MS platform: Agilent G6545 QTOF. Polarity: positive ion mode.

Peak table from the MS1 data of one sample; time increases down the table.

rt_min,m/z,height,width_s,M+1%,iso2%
5.28,596.193,3.1e3,3,-,-
5.28,718.443,3.7e3,3,-,-
5.28,601.542,3.3e3,3,127,-
5.28,727.451,3.2e3,3,-,-
5.28,334.296,3.1e3,3,-,-
5.28,718.845,3.0e3,4,-,-
5.28,728.642,3.0e3,2,-,-
5.28,602.370,2.9e3,3,170,-
5.28,727.651,2.8e3,2,-,-
5.29,609.873,5.4e3,3,57,-
5.29,609.047,4.7e3,3,47,-
5.29,603.221,4.5e3,5,-,-
5.29,727.250,4.1e3,3,-,-
5.29,728.241,3.4e3,3,37,-
5.29,728.442,3.4e3,3,-,-
5.29,610.703,3.4e3,3,-,-
5.29,608.880,3.0e3,3,142,-
5.29,602.871,2.9e3,2,-,-
5.30,589.147,7.3e3,4,46,-
5.30,616.385,4.9e3,3,55,-
5.30,617.211,4.8e3,3,62,-
5.30,598.270,4.5e3,4,32,-
5.30,736.255,3.8e3,2,-,-
5.30,736.056,3.3e3,3,-,-
5.30,737.048,3.2e3,3,-,-
5.31,321.074,9.9e3,4,20,-
5.31,617.047,3.1e3,3,148,-
5.31,745.060,2.8e3,3,-,-
5.32,623.722,4.0e3,3,66,-
5.32,744.860,3.5e3,3,-,-
5.33,223.115,1.1e4,6,24,-
5.33,245.098,4.4e3,6,-,-
5.33,624.550,3.7e3,3,83,-
5.33,631.059,3.9e3,3,57,-
5.33,631.888,3.3e3,3,62,-
5.34,639.225,3.2e3,3,72,-
5.35,646.563,2.9e3,3,-,-
5.38,508.217,7.7e3,3,33,-
5.38,455.168,5.0e3,4,25,-
5.38,513.173,4.4e3,4,40,-
5.38,547.144,3.4e3,4,28,-
5.38,135.080,2.8e3,5,-,-
5.39,329.158,5.1e3,6,-,-
5.40,414.237,7.4e3,4,28,-
5.42,139.964,2.8e3,119,-,-
5.43,291.195,3.6e3,4,-,-
5.43,351.301,3.6e3,4,-,-
5.45,113.964,1.4e4,121,-,-
5.47,1083.536,7.6e3,4,67,28
5.47,140.953,7.0e3,121,-,-
5.48,348.228,6.6e3,4,26,-
5.48,199.133,6.0e3,4,16,-
5.48,365.255,4.9e3,4,27,-
5.48,125.060,3.2e3,5,-,-
5.48,370.210,1.9e4,4,22,-
5.48,181.123,1.6e4,5,12,-
5.48,483.163,6.2e3,5,30,-
5.49,406.282,3.4e3,4,38,-
5.51,254.248,4.1e3,3,-,-
5.54,206.082,3.2e3,4,-,-
5.58,256.264,1.1e4,4,-,-
5.58,106.086,4.7e3,3,-,-
5.59,120.981,6.6e3,18,-,-
5.61,250.178,1.4e4,11,23,-
5.61,123.044,1.1e4,4,13,-
5.61,214.918,5.4e3,25,-,-
5.61,228.196,4.9e3,11,-,-
5.62,284.068,1.1e4,5,-,-
5.62,533.140,9.1e3,5,28,7
5.62,301.075,1.1e4,7,24,-
5.62,179.035,3.3e3,8,-,-
5.62,297.076,3.0e3,4,23,-
5.63,337.147,6.1e3,5,23,-
5.63,365.317,5.4e3,4,27,-
5.63,172.170,3.2e3,8,-,-
5.64,281.173,5.5e3,4,18,-
5.64,154.967,3.2e3,120,-,-
5.65,307.261,2.9e3,62,-,-
5.66,340.282,7.7e3,4,22,-
5.66,315.087,5.6e3,5,18,-
5.66,260.238,5.5e3,4,23,-
5.67,223.064,3.0e3,4,-,-
5.67,527.251,3.5e3,3,51,-
5.68,1037.528,4.2e3,3,56,27
5.69,581.383,3.1e3,5,49,-
5.71,271.188,3.2e3,8,-,-
5.72,542.257,1.3e4,4,61,-
5.72,550.243,6.3e3,3,64,-
5.72,562.770,3.8e3,3,64,-
5.72,423.362,1.3e4,6,33,11
5.72,394.001,7.7e3,4,23,14
5.72,935.497,7.4e3,4,57,21
5.72,362.327,7.2e3,4,26,-
5.72,925.514,5.0e3,5,48,20
5.72,169.005,3.1e3,5,-,-
5.73,441.373,1.0e4,5,35,7
5.73,599.394,9.1e3,4,37,11
5.73,476.236,4.9e3,3,54,-
5.73,379.332,4.6e3,4,34,-
5.74,781.472,5.6e3,5,48,14
5.75,617.404,3.2e3,5,45,-
5.76,499.227,1.2e4,4,56,-
5.76,511.754,5.6e3,4,65,-
5.76,483.252,4.6e3,4,58,-
5.76,981.477,3.5e3,4,61,26
5.76,987.488,3.3e3,5,60,-
5.76,244.264,3.1e3,4,-,-
5.77,428.252,1.3e4,4,33,7
5.77,388.260,9.1e3,5,29,-
5.77,997.446,8.0e3,4,56,27
5.77,1027.478,7.4e3,5,62,23
5.77,797.467,4.7e3,4,51,16
5.77,225.196,3.6e3,4,-,-
5.77,272.259,8.5e3,4,20,-
5.77,307.269,6.0e3,4,26,-
5.77,262.215,2.8e3,4,27,-
5.78,381.252,2.0e4,4,21,10
5.78,401.349,7.8e3,3,29,-
5.78,254.248,2.9e3,4,-,-
5.80,191.126,2.8e3,4,-,-
5.82,214.615,3.4e3,4,35,-
5.82,302.270,2.8e3,4,-,-
5.83,448.329,1.8e4,4,28,5
5.83,435.333,1.8e4,4,30,8
5.83,428.237,6.3e3,3,-,-
5.85,137.060,6.8e3,5,15,-
5.86,271.097,1.5e4,5,19,-
5.87,179.035,3.3e3,24,-,-
5.88,329.066,3.9e3,4,24,-
5.90,288.289,3.6e3,4,18,-
5.92,288.254,5.0e3,4,25,-
5.92,256.264,4.6e3,5,-,-
5.94,423.363,4.2e3,4,37,-
5.95,101.950,3.6e3,29,-,-
5.95,441.373,3.2e3,4,45,-
5.96,159.969,1.1e4,118,-,-
5.96,935.497,4.6e3,4,56,28
5.96,599.394,3.0e3,4,38,-
5.96,358.229,2.9e3,4,29,-
5.96,476.236,2.8e3,3,65,-
5.97,313.358,4.6e3,10,24,-
6.00,214.917,5.9e3,27,-,-
6.01,128.019,5.9e3,90,-,-
6.02,277.202,3.0e3,4,23,-
6.02,171.138,2.9e3,5,-,-
6.03,228.269,9.9e3,4,16,-
6.03,131.930,4.9e3,56,-,-
6.06,383.168,7.3e3,6,20,-
6.06,106.957,3.1e3,84,-,-
6.06,128.951,1.1e4,121,-,-
6.06,115.979,5.6e3,119,-,-
6.06,288.290,5.1e3,4,25,-
6.06,216.150,3.4e3,8,-,-
6.07,214.134,9.1e3,9,19,-
6.08,148.066,5.9e3,7,-,-
6.08,176.565,4.8e3,9,-,-
6.09,230.890,6.8e3,29,-,-
6.10,391.210,1.3e4,5,26,5
6.10,299.056,3.7e3,4,23,-
6.11,1045.557,6.6e3,3,56,22
6.12,112.956,4.6e3,121,-,-
6.12,391.271,2.8e3,4,-,-
6.13,339.373,1.0e4,14,28,-
6.13,413.252,3.9e3,4,33,-
6.14,125.986,1.6e4,119,-,-
6.14,304.285,7.0e3,4,30,-
6.14,186.008,4.4e3,120,-,-
6.16,313.071,8.0e3,4,23,-
6.16,120.981,8.1e3,24,-,-
6.17,297.039,7.8e3,4,19,-
6.17,126.964,5.2e3,120,-,-
6.17,296.031,3.5e3,4,-,-
6.17,101.963,3.0e3,89,-,-
6.18,149.023,2.8e3,14,-,-
6.19,443.233,1.2e4,4,37,-
6.19,274.254,8.4e3,4,25,-
6.19,301.073,3.4e3,8,23,-
6.20,121.967,3.5e3,120,-,-
6.20,100.933,3.6e3,99,-,-
6.20,363.337,3.1e3,4,31,-
6.21,933.481,3.0e3,4,58,-
6.22,365.240,4.1e3,5,25,-
6.22,597.378,2.8e3,5,-,-
6.23,439.356,3.7e3,5,-,-
6.24,432.237,1.5e4,3,29,-
6.24,490.233,5.6e3,3,57,-
6.24,382.243,4.8e3,7,-,-
6.24,475.280,4.2e3,4,34,-
6.24,316.929,3.6e3,8,-,-
6.24,632.266,3.1e3,4,53,-
6.25,105.069,9.2e3,4,-,-
6.25,267.122,4.4e3,4,-,-
6.25,702.457,1.2e4,2,46,13
6.25,368.071,6.4e3,7,26,27
6.25,241.049,3.3e3,6,-,-
6.25,391.010,2.8e3,8,-,-
6.26,298.273,1.8e4,4,22,-
6.26,242.057,1.4e4,5,18,-
6.26,280.263,1.0e4,4,23,-
6.26,242.284,9.6e3,5,18,-
6.26,252.041,9.3e3,7,-,-
6.26,284.067,6.9e3,8,-,-
6.26,384.005,5.9e3,6,25,24
6.26,152.010,5.1e3,5,-,-
6.26,370.985,4.0e3,7,28,29
6.26,378.206,3.7e3,4,34,49
6.26,153.018,3.5e3,5,-,-
6.26,366.082,3.5e3,8,35,-
6.26,379.026,3.3e3,6,-,-
6.26,140.505,3.0e3,7,-,-
6.27,622.056,1.9e4,4,-,-
6.27,369.028,1.5e4,7,23,-
6.27,304.049,1.4e4,5,39,-
6.27,338.995,1.1e4,6,23,27
6.27,645.044,7.6e3,4,39,23
6.27,891.159,7.3e3,4,50,21
6.27,367.245,6.9e3,4,23,-
6.27,229.086,6.3e3,5,17,-
6.27,213.054,5.9e3,4,-,-
6.27,428.316,5.4e3,4,44,-
6.27,446.084,5.4e3,4,47,-
6.27,253.048,5.2e3,6,27,-
6.27,945.079,5.1e3,4,54,28
6.27,929.106,4.8e3,4,48,16
6.27,378.026,4.5e3,6,-,-
6.27,348.071,3.7e3,6,-,-
6.27,928.106,3.7e3,4,-,-
6.27,154.026,3.5e3,5,-,-
6.27,355.040,3.5e3,6,-,-
6.27,906.124,3.3e3,3,-,-
6.27,146.001,3.2e3,7,-,-
6.28,170.001,1.1e4,7,-,-
6.28,174.539,6.7e3,7,-,-
6.28,154.503,5.0e3,5,-,-
6.28,355.368,3.8e3,9,-,-
6.28,353.050,3.5e3,7,-,-
6.28,387.016,3.1e3,6,-,-
6.28,421.026,2.9e3,4,32,-
6.29,190.514,1.8e4,6,25,-
6.29,426.272,1.6e4,4,26,-
6.29,182.528,1.5e4,6,21,-
6.29,364.049,8.1e3,7,25,-
6.29,616.177,6.2e3,6,42,-
6.29,462.344,4.3e3,4,29,-
6.29,140.001,3.9e3,7,-,-
6.29,388.188,3.2e3,2,-,-
6.30,449.349,5.7e3,4,33,-
6.30,386.081,4.4e3,8,-,-
6.33,186.186,6.7e3,7,17,-
6.36,1061.529,1.7e4,3,59,23
6.36,501.116,3.2e3,3,26,-
6.37,725.426,1.2e4,6,44,16
6.37,539.252,6.3e3,4,53,-
6.37,581.383,4.5e3,4,41,-
6.37,441.373,4.0e3,7,-,-
6.37,1039.545,3.8e3,3,56,27
6.38,567.404,1.1e4,6,44,13
6.38,907.504,1.0e4,6,55,19
6.38,731.473,5.5e3,6,49,-
6.39,743.436,7.4e3,6,53,13
6.39,372.243,4.7e3,4,27,-
6.39,696.291,3.6e3,3,67,-
6.39,617.405,3.5e3,6,36,-
6.40,585.415,3.5e3,6,46,-
6.40,574.770,9.4e3,7,65,-
6.40,1096.518,7.1e3,4,105,-
6.40,761.447,4.4e3,5,49,-
6.41,562.243,1.2e4,6,62,-
6.41,1088.531,8.6e3,4,124,-
6.41,275.201,4.8e3,5,23,-
6.42,546.268,4.5e3,7,86,-
6.42,311.147,4.4e3,5,27,-
6.42,547.158,4.3e3,6,38,-
6.43,257.190,3.1e3,5,-,-
6.45,521.144,3.0e3,5,32,-
6.45,442.268,2.9e3,4,36,-
6.45,420.286,3.0e3,4,28,-
6.48,575.152,6.1e3,5,32,-
6.49,430.210,2.9e3,4,-,-
6.49,450.308,8.3e3,3,28,-
6.49,437.312,4.9e3,5,32,-
6.49,374.244,4.8e3,5,-,-
6.49,318.181,3.9e3,4,26,-
6.50,392.255,1.3e4,5,28,5
6.51,323.128,4.2e3,4,26,-
6.51,285.279,3.1e3,19,-,-
6.52,251.147,3.4e3,5,26,-
6.53,383.149,3.5e3,5,23,-
6.54,161.051,3.8e3,27,-,-
6.54,497.178,1.9e4,7,33,8
6.54,298.274,3.8e3,4,-,-
6.56,329.317,1.7e4,4,23,-
6.56,423.362,7.8e3,4,31,-
6.56,567.404,3.6e3,6,-,-
6.56,1093.465,3.4e3,5,61,34
6.57,258.279,9.7e3,4,22,-
6.57,1061.528,9.4e3,5,62,25
6.57,725.425,3.6e3,6,46,14
6.57,1039.546,3.3e3,4,57,26
6.58,300.291,8.1e3,3,24,-
6.58,282.279,6.3e3,4,-,-
6.58,539.251,4.9e3,5,63,-
6.58,239.090,4.2e3,16,-,-
6.60,214.917,4.7e3,17,-,-
6.60,101.950,3.3e3,18,-,-
6.61,214.253,9.9e3,3,18,-
6.61,440.288,5.8e3,4,34,-
6.62,435.332,1.4e4,5,28,9
6.62,418.307,7.4e3,4,37,-
6.63,100.957,4.6e3,120,-,-
6.63,143.959,3.5e3,59,-,-
6.63,367.263,3.3e3,3,26,-
6.63,179.095,2.9e3,6,-,-
6.64,679.584,6.6e3,4,52,14
6.64,437.194,6.2e3,4,29,-
6.65,311.270,7.2e3,4,47,-
6.65,141.139,5.1e3,79,-,-
6.66,230.890,5.9e3,17,-,-
6.66,131.930,4.1e3,18,-,-
6.67,120.981,5.3e3,12,-,-
6.68,182.962,5.5e3,120,-,-
6.68,307.261,2.9e3,25,-,-
6.69,158.962,8.1e3,106,-,-
6.71,417.218,4.1e3,13,-,-
6.72,436.320,1.2e4,14,-,-
6.72,923.499,3.9e3,4,52,-
6.73,468.155,2.8e3,9,-,-
6.74,464.231,6.4e3,8,-,-
6.74,493.185,5.3e3,8,-,-
6.74,200.095,4.4e3,9,-,-
6.74,474.188,4.3e3,8,-,-
6.74,220.132,3.0e3,7,-,-
6.74,478.195,3.0e3,8,-,-
6.74,439.238,2.8e3,8,-,-
6.74,475.364,8.1e3,11,-,-
6.74,215.096,8.0e3,8,-,-
6.74,379.115,5.1e3,8,-,-
6.74,831.452,3.4e3,4,46,-
6.74,439.180,3.3e3,7,-,-
6.74,346.119,2.9e3,8,-,-
6.75,358.249,1.5e4,6,26,-
6.75,574.871,1.5e4,4,87,-
6.75,804.425,6.7e3,4,-,-
6.75,463.327,6.1e3,10,-,-
6.75,858.469,5.1e3,6,51,-
6.75,903.449,4.6e3,5,53,-
6.75,125.071,3.9e3,6,-,-
6.75,589.849,3.8e3,4,-,-
6.75,294.195,3.6e3,7,-,-
6.75,440.180,3.3e3,7,-,-
6.75,588.345,2.8e3,4,96,-
6.75,192.584,2.8e3,8,-,-
6.76,293.196,1.9e4,6,-,-
6.76,208.144,1.9e4,6,-,-
6.76,851.436,1.9e4,4,-,-
6.76,852.448,1.8e4,4,38,13
6.76,762.497,1.3e4,4,113,-
6.76,402.223,1.2e4,4,-,-
6.76,360.101,1.2e4,8,22,-
6.76,400.719,1.1e4,5,33,-
6.76,841.480,1.1e4,5,51,17
6.76,471.182,1.0e4,8,-,-
6.76,590.345,1.0e4,4,-,-
6.76,777.972,9.7e3,3,-,-
6.76,846.434,8.1e3,4,65,25
6.76,819.486,7.5e3,4,64,41
6.76,966.097,6.7e3,3,83,-
6.76,958.112,5.9e3,4,124,-
6.76,825.435,5.8e3,4,53,49
6.76,375.252,5.8e3,6,-,-
6.76,795.476,5.7e3,4,47,-
6.76,841.409,5.5e3,4,53,53
6.76,418.228,5.0e3,6,28,-
6.76,235.603,4.5e3,7,-,-
6.76,508.313,4.4e3,5,30,-
6.76,960.120,4.3e3,4,108,-
6.76,812.428,4.0e3,4,-,-
6.76,437.174,3.7e3,6,-,-
6.76,965.596,2.8e3,3,-,-
6.77,703.537,1.7e4,3,43,11
6.77,209.129,1.2e4,6,-,-
6.77,437.314,9.3e3,11,30,-
6.77,328.285,8.8e3,5,29,-
6.77,200.619,7.6e3,8,-,-
6.77,438.181,7.3e3,8,-,-
6.77,275.177,6.0e3,6,-,-
6.77,236.105,5.8e3,7,30,-
6.77,813.431,4.9e3,4,72,55
6.77,140.038,4.9e3,9,-,-
6.77,362.140,4.7e3,9,-,-
6.77,218.129,4.3e3,7,-,-
6.77,811.487,4.3e3,4,59,49
6.77,839.462,3.4e3,6,51,-
6.77,850.437,3.0e3,4,-,-
6.77,467.232,2.9e3,10,-,-
6.78,475.179,1.5e4,8,-,-
6.78,430.179,9.8e3,6,33,-
6.78,444.235,9.7e3,8,-,-
6.78,462.308,8.2e3,8,-,-
6.78,446.227,5.6e3,8,31,-
